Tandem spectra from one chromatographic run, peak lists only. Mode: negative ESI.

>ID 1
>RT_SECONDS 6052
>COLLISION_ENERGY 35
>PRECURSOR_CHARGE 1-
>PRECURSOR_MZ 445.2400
#Peak m/z, norm. int.
427.358, 1000
388.375, 951
409.241, 723
353.376, 513
355.265, 448
401.308, 394
389.266, 351
390.455, 328
400.385, 314
429.247, 279
407.478, 277
257.223, 257
426.716, 253
373.272, 227
295.110, 212
337.015, 209
336.211, 203
352.722, 196
183.083, 192
413.389, 189
376.319, 169
416.822, 168
371.035, 148
341.274, 143
269.301, 129
380.814, 122
370.398, 118
309.086, 117

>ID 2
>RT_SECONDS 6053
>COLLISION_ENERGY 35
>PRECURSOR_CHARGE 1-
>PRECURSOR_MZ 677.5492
#Peak m/z, norm. int.
619.367, 1000
659.332, 323
641.423, 103
639.454, 91
631.275, 83
547.125, 80
567.447, 66
633.389, 61
601.358, 49
658.397, 48
269.324, 45
642.028, 45
613.100, 43
507.478, 43
660.676, 42
661.464, 42
615.826, 42
649.902, 40

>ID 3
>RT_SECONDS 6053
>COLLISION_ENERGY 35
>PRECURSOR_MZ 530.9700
#Peak m/z, norm. int.
480.335, 1000
281.099, 508
462.427, 209
513.436, 189
333.352, 173
381.061, 157
331.138, 156
269.104, 146
512.420, 118
218.965, 117
481.420, 113
494.364, 103
487.386, 100
495.097, 94
334.253, 88
441.351, 82
485.304, 71
378.353, 58
169.034, 57
461.447, 49
516.203, 49
276.931, 45
469.419, 42
478.580, 41

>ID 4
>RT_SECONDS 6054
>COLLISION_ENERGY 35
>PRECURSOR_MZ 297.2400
#Peak m/z, norm. int.
253.248, 1000
251.279, 851
279.290, 365
183.053, 125

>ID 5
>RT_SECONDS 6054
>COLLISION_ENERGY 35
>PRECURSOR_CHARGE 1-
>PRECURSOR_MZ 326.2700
#Peak m/z, norm. int.
308.377, 1000
184.110, 394
279.009, 246
182.908, 140
307.759, 139
264.160, 96
226.094, 88
199.103, 85
263.203, 74
170.087, 69
108.951, 68
262.164, 57
310.351, 57
305.187, 48

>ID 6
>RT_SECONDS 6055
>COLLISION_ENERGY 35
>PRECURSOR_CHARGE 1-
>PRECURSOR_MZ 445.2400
#Peak m/z, norm. int.
353.184, 1000
427.285, 958
388.351, 688
409.164, 592
389.373, 580
339.154, 357
426.339, 332
390.268, 261
407.125, 240
347.327, 225
335.176, 220
401.391, 212
376.651, 206
383.217, 206
381.181, 204
275.260, 200
414.300, 181
337.326, 172
151.003, 164
417.443, 163
357.296, 157
391.216, 155
355.409, 151
321.167, 136
153.972, 132
416.179, 132
377.252, 126
369.315, 126

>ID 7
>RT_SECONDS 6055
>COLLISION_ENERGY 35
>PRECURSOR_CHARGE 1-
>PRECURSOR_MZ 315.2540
#Peak m/z, norm. int.
253.302, 1000
297.214, 712

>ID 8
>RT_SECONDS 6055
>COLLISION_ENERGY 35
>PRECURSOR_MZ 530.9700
#Peak m/z, norm. int.
480.351, 1000
331.010, 812
305.364, 729
280.944, 613
513.311, 405
168.901, 298
494.532, 292
381.130, 284
462.442, 269
486.499, 196
495.387, 179
334.360, 178
487.506, 158
269.178, 156
512.219, 154
493.438, 138
321.175, 133
477.477, 129
306.311, 122
515.114, 108
218.928, 101
485.532, 98
379.159, 94
324.979, 91
473.397, 91
387.361, 72
441.305, 68
469.402, 63

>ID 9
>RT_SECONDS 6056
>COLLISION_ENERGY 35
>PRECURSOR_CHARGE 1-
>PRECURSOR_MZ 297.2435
#Peak m/z, norm. int.
251.253, 1000
253.260, 771
279.286, 304
183.004, 83

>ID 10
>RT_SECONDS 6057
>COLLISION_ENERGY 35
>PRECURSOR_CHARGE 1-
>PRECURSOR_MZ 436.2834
#Peak m/z, norm. int.
196.061, 1000
239.213, 147
417.367, 98
418.426, 59
393.365, 44

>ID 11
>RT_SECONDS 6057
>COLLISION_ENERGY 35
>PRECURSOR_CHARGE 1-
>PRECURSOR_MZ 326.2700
#Peak m/z, norm. int.
307.280, 1000
308.350, 604
251.294, 516
309.319, 261
282.338, 237
183.032, 229
281.253, 197
183.942, 147
279.320, 108
284.337, 65
254.095, 51
311.225, 51
225.228, 51
209.139, 46
253.208, 42

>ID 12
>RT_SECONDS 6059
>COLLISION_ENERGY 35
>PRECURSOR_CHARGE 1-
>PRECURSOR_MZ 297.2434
#Peak m/z, norm. int.
251.270, 1000
253.250, 510
279.241, 197
183.051, 56

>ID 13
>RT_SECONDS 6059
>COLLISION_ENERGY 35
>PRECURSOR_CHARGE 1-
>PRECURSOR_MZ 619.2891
#Peak m/z, norm. int.
303.274, 1000
439.264, 556
315.134, 406
240.960, 261
259.290, 147
600.511, 78
601.523, 59
223.098, 44

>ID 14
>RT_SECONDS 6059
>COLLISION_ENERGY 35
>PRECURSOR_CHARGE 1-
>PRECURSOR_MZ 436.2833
#Peak m/z, norm. int.
196.089, 1000
417.406, 152
239.216, 133
393.327, 92
139.963, 70
418.466, 57

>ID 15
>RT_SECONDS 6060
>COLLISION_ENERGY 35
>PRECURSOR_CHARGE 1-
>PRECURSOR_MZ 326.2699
#Peak m/z, norm. int.
307.304, 1000
308.348, 622
251.290, 572
281.334, 296
252.269, 132
184.185, 126
182.980, 115
209.192, 86
284.321, 76
185.042, 71
309.216, 64
268.269, 45

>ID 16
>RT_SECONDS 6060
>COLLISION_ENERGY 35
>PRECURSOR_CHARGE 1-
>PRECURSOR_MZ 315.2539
#Peak m/z, norm. int.
253.271, 1000
297.284, 890

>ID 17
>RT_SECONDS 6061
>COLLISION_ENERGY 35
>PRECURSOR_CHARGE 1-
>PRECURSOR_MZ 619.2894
#Peak m/z, norm. int.
303.361, 1000
439.332, 446
315.164, 417
240.979, 260
259.274, 118
601.616, 55
575.456, 49

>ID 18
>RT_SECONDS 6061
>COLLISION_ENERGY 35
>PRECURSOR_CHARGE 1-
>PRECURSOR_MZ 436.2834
#Peak m/z, norm. int.
196.009, 1000
239.260, 150
417.353, 146
393.368, 56
418.397, 44

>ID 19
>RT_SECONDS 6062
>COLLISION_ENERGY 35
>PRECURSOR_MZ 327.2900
#Peak m/z, norm. int.
309.320, 1000
281.318, 639
283.306, 84
209.155, 73
308.365, 52

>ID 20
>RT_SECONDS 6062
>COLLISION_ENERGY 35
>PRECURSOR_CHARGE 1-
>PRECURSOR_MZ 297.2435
#Peak m/z, norm. int.
251.277, 1000
253.299, 291
252.251, 276
279.245, 156
254.255, 79
280.316, 48

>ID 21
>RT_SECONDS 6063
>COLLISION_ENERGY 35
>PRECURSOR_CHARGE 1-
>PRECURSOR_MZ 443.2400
#Peak m/z, norm. int.
387.350, 1000
353.337, 498
399.446, 459
407.359, 458
425.410, 383
389.254, 335
424.710, 313
369.308, 117
398.782, 112
339.391, 89
415.257, 80
388.023, 64
381.050, 62
355.410, 56
401.349, 55
384.329, 53
381.676, 51
373.996, 51
219.243, 50
261.213, 49
354.158, 48
411.144, 48
281.180, 48
299.209, 45
329.186, 44
428.466, 44
397.245, 43
405.436, 42

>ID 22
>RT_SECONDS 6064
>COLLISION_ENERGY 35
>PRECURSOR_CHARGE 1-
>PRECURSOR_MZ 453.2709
#Peak m/z, norm. int.
407.341, 1000
435.175, 40

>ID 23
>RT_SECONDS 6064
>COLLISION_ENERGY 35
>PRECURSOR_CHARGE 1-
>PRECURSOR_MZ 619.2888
#Peak m/z, norm. int.
303.333, 1000
315.110, 558
439.279, 493
241.042, 273
259.239, 112
600.695, 77
601.535, 62

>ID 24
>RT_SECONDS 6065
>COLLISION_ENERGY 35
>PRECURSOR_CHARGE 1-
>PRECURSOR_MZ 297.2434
#Peak m/z, norm. int.
251.279, 1000
252.261, 313
253.265, 235
279.257, 131
254.256, 96
280.298, 42

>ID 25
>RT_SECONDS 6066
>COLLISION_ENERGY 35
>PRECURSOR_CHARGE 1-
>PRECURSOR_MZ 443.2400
#Peak m/z, norm. int.
387.380, 1000
425.368, 582
407.405, 569
399.413, 471
277.161, 167
337.172, 158
355.376, 154
389.243, 154
424.260, 135
415.460, 117
259.228, 109
388.364, 106
359.180, 104
369.406, 99
385.368, 89
339.284, 79
371.236, 76
396.255, 66
342.165, 63
251.260, 62
243.222, 62
398.365, 60
281.342, 57
351.365, 55
130.923, 55
372.328, 54
188.186, 53
179.099, 52

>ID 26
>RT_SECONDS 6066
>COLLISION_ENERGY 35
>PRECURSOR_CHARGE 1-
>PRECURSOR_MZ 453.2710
#Peak m/z, norm. int.
407.330, 1000
435.325, 59

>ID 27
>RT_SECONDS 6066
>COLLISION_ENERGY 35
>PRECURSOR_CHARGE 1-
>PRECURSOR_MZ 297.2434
#Peak m/z, norm. int.
251.292, 1000
252.270, 324
253.269, 297
279.284, 136

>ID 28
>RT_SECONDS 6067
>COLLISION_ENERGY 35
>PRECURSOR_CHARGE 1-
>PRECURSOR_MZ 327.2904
#Peak m/z, norm. int.
309.300, 1000
283.143, 116
211.239, 102
265.331, 44

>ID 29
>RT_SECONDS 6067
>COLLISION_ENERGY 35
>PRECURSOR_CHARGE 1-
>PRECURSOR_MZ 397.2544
#Peak m/z, norm. int.
343.423, 1000
325.350, 649
353.133, 260
379.341, 236
351.328, 186
339.235, 133
329.293, 88
313.183, 87
354.048, 73
361.342, 65
327.367, 64
342.725, 60

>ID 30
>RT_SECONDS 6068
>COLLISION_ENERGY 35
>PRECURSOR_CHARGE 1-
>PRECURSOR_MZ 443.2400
#Peak m/z, norm. int.
387.470, 1000
353.353, 462
425.418, 313
407.502, 295
389.333, 195
399.480, 189
321.298, 146
335.368, 123
398.357, 99
179.016, 85
406.827, 77
388.371, 76
381.946, 74
369.371, 73
337.299, 72
355.375, 71
415.337, 64
259.230, 64
339.285, 57
385.234, 49
341.425, 42

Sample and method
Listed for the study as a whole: food metagenome, blank sample
Mass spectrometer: LTQ-FT (Thermo Fisher Scientific)
This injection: food: Pork sausage Vienna; organism: food metagenome
Title: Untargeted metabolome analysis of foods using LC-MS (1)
